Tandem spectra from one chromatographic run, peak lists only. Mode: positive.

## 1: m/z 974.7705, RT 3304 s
368.3881;91 383.1375;46
439.2029;359 495.2647;999
551.3276;479 607.3903;74

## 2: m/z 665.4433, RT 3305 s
515.4422;43 523.7394;61
524.7495;96 547.7051;42
551.6309;42 553.6740;218
570.2847;50 581.8560;62
605.8776;69 607.8153;200
608.6995;536 609.6003;999
619.8157;51 629.5002;90
630.8553;235 646.9375;336
647.8704;477 648.7775;219

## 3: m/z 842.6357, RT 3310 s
655.8337;94 656.8831;118
657.8002;999 658.8077;43
784.8387;241

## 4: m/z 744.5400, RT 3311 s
184.1410;313 185.1555;66
601.7557;87 602.8000;150
603.7357;999 604.4291;40

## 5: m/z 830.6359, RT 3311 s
184.1611;532 224.2336;87
575.7010;200 631.7886;100
643.8162;106 644.8490;277
645.7926;999 646.6472;77
647.7657;164 732.8335;48
743.8840;131 770.8209;46
771.7986;800 772.9097;338
795.8541;45 798.9807;97
812.8969;280 813.9562;89

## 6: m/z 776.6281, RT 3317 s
184.0730;999 185.0766;316
186.0774;310 187.0806;80

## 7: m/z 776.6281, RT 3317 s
184.1185;140 185.1170;50
186.2293;57 591.7386;999
635.7816;889 718.7791;52
758.9248;46

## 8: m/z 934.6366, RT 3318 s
330.3223;179 331.3878;177
348.3969;271 363.7131;235
435.6991;150 582.5822;150
587.9333;139 598.1820;172
604.8702;222 611.6379;430
612.3104;143 629.8766;324
651.8486;210 657.8729;139
661.0763;155 671.1340;150
673.7202;212 733.0201;151
747.7301;136 759.0221;234
784.9751;287 788.8799;221
790.8705;207 793.5635;167
806.8662;170 836.1963;140
861.0543;142 874.9762;210
876.9802;391 897.9800;212
899.9008;154 907.0424;159
912.2715;193 916.2378;234
917.0203;999 917.9156;425

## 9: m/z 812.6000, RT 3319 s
184.1902;999 185.1460;276
186.1599;97 208.0903;257
208.7787;56 605.8409;417
627.7746;710 714.8838;210
725.7689;460

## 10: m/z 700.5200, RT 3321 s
336.4183;246 364.4370;796
365.4243;999 366.4031;440
390.4345;133 391.4594;162
681.7734;177 682.7680;313

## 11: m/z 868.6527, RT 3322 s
184.2156;196 281.2909;48
291.1996;79 307.2813;175
308.3071;93 562.0706;85
587.6232;44 588.7719;77
612.6693;48 630.2150;69
672.1666;61 682.9615;98
683.8756;354 714.5376;48
723.8740;41 756.9109;54
808.7919;53 810.7343;999
811.7842;55 825.0532;87
833.0819;48 836.0631;50
836.9222;342 839.9789;100
850.8312;348 851.8103;105

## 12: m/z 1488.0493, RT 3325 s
364.4380;50 605.8168;73
606.7399;46 698.7698;148
699.7212;163 704.8643;83
716.7666;857 717.7674;424
719.8778;45 730.8021;189
731.9150;93 742.8560;125
746.7471;118 758.8768;71
769.8914;46 770.8630;58
772.8278;999 773.8068;314
784.7823;97 785.9348;72
786.9347;181 787.8732;56
899.8896;53 941.9037;128
955.9287;112 1014.0200;88
1429.4506;46 1430.5201;45

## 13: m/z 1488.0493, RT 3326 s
364.3411;122 476.4987;51
601.8096;41 602.5543;41
603.7623;42 605.7808;158
698.6647;522 704.8464;60
716.7676;999 718.8488;124
719.8236;92 720.7701;46
730.7936;164 742.7567;107
744.8502;46 746.8418;136
768.9537;102 769.8716;140
770.8619;42 772.9041;915
784.7899;125 786.8896;175
790.6235;74 955.9731;64
968.0396;42 1013.0289;114
1429.4039;44

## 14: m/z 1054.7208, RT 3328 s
550.7660;206 568.7445;999
730.9581;150 892.2534;62
893.0275;312 1037.0929;44

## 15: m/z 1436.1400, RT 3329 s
716.7827;77 717.8335;106
718.8113;999 719.8000;173
732.7948;159 901.9852;80

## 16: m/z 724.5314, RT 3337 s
336.1685;153 388.6810;413
389.9151;223 391.4631;380
458.4410;101 583.7358;302
668.5576;90 706.7616;999
707.7190;60

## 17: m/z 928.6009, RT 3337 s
117.1386;151 184.0732;278
252.2684;121 264.2684;999
281.2471;111 282.2790;111
309.2789;139 588.6064;58
604.6010;51

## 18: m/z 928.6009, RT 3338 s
586.8025;168 604.8550;116
734.8014;999 766.8789;47
810.8882;65 811.8947;223

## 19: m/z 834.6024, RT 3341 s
184.1253;696 579.8303;43
649.7993;229 650.8541;72
651.8552;158 747.8358;78
774.8180;396 775.7991;999
816.9146;116 817.8792;54

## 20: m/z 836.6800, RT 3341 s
103.1230;40 184.0732;552
185.0769;55 207.9980;54
227.2004;979 255.2316;91
278.1149;118 283.2630;86
311.2944;999

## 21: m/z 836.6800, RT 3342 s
184.1678;880 185.1471;140
208.1837;121 260.2602;52
262.2681;116 276.3412;47
278.2885;583 284.2750;51
312.3776;403 356.2585;45
443.5234;118 498.4834;136
559.6104;46 561.7949;87
570.6476;47 585.7563;45
596.5228;48 613.9182;92
629.7266;185 630.7503;88
637.7618;43 651.8375;588
653.8181;64 695.8572;80
718.8633;127 719.9188;999
735.8539;65 738.8568;75
749.7313;334 762.9381;47
776.8989;67 777.8483;279
778.8925;68 804.8380;101
818.8505;394 819.9816;161

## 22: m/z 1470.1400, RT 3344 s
734.8474;866 735.8179;999
736.7840;204 748.8546;134
749.8574;147 917.9180;44
918.9373;73 1410.4583;40

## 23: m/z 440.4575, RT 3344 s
366.6598;72 421.9764;144
422.6862;999 423.5212;125

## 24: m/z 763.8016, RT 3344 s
184.0732;999 185.0768;244
186.0776;125 382.4040;253

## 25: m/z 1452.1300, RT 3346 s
716.7750;41 718.0205;71
718.7893;999 732.8687;93
734.8061;690 735.7898;49
748.8223;129 917.9552;95
1393.5496;47

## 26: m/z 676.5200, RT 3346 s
95.0855;42 97.1009;45
121.1009;43 266.2831;79
267.2875;80 311.2575;566
312.2611;999 313.2639;598
364.2615;66 365.2643;119
366.2664;105

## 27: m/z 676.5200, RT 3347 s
311.3741;133 312.3671;208
313.3535;125 364.3986;645
365.3914;999 366.3872;583
535.6710;64 657.7493;41
658.6973;297

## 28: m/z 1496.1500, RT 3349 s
734.8613;819 735.8339;877
736.8009;179 748.8928;117
749.8722;143 760.8648;850
761.8620;999 762.8258;196
774.8698;120 775.8800;140
917.9703;40 919.0209;57
943.9844;43 944.9738;60
1436.5679;90

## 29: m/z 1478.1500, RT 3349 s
718.0179;62 718.8036;999
732.8176;119 734.8303;272
735.8156;159 742.8372;120
743.8328;158 744.8504;400
748.8918;53 758.9459;54
760.8313;692 761.8467;57
774.8713;151 943.9634;113
1419.5936;74

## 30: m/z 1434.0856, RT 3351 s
504.8638;62 716.8747;142
718.9391;412 734.8204;187
760.8449;999 790.0338;42

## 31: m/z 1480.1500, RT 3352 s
718.8065;916 719.8057;999
720.7840;221 732.8136;91
733.8523;105 734.8132;112
735.7902;96 744.8300;114
745.8218;141 746.8861;41
760.8550;605 761.8356;684
762.8186;149 774.8697;132
775.8739;138 943.8777;59
944.9291;97 1420.5089;87

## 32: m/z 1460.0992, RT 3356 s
468.7416;54 700.9473;46
718.8723;114 742.8030;144
744.8970;88 760.8322;999
884.8868;47

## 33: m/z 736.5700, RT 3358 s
184.0732;999 185.0768;250
186.0775;108

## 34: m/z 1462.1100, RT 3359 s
308.2451;87 718.7885;158
719.8298;62 744.0081;43
744.7495;64 760.9563;95
761.8564;199 762.8763;197
884.0662;46 884.7885;999
885.9354;559 928.0620;41

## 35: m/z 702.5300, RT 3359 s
184.0732;45 311.2574;660
312.2611;999 313.2641;557
390.2751;103 391.2802;143
392.2831;77

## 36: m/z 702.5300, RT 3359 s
311.3817;118 312.3770;184
313.3731;71 390.4316;553
391.4081;999 392.4075;589
683.8652;116 684.7523;320

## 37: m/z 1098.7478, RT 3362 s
594.8608;142 612.7905;999
774.7544;270 936.9305;339
1081.1106;62

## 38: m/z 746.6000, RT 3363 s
184.1921;999 185.1791;191
703.8406;54

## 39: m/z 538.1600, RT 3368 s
149.0446;879 150.0435;103
151.0413;238 167.0551;298
169.0515;66 221.0843;106
223.0647;111 225.0578;71
227.0381;46 239.0947;86
281.0505;505 282.0511;216
283.0479;544 299.0612;880
300.0618;406 301.0584;999
343.0140;94 344.9746;123
345.9764;119 346.9732;336
359.0284;85 360.0276;62
361.0252;239 415.0334;81
416.0352;101 417.0340;669

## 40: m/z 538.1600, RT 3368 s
281.2444;93 282.2636;62
283.2180;97 504.3872;50
505.3294;383 520.4362;206
521.3301;999 521.9391;64

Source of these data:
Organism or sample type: Homo sapiens
Instrument: LTQ Orbitrap Velos
Preparation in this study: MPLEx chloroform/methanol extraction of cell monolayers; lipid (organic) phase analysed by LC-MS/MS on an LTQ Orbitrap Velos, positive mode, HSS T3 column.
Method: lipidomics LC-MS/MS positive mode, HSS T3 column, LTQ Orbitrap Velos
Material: primary human airway epithelial cells
Time: 48 h
Treatment: icMERS-CoV infection
Dataset: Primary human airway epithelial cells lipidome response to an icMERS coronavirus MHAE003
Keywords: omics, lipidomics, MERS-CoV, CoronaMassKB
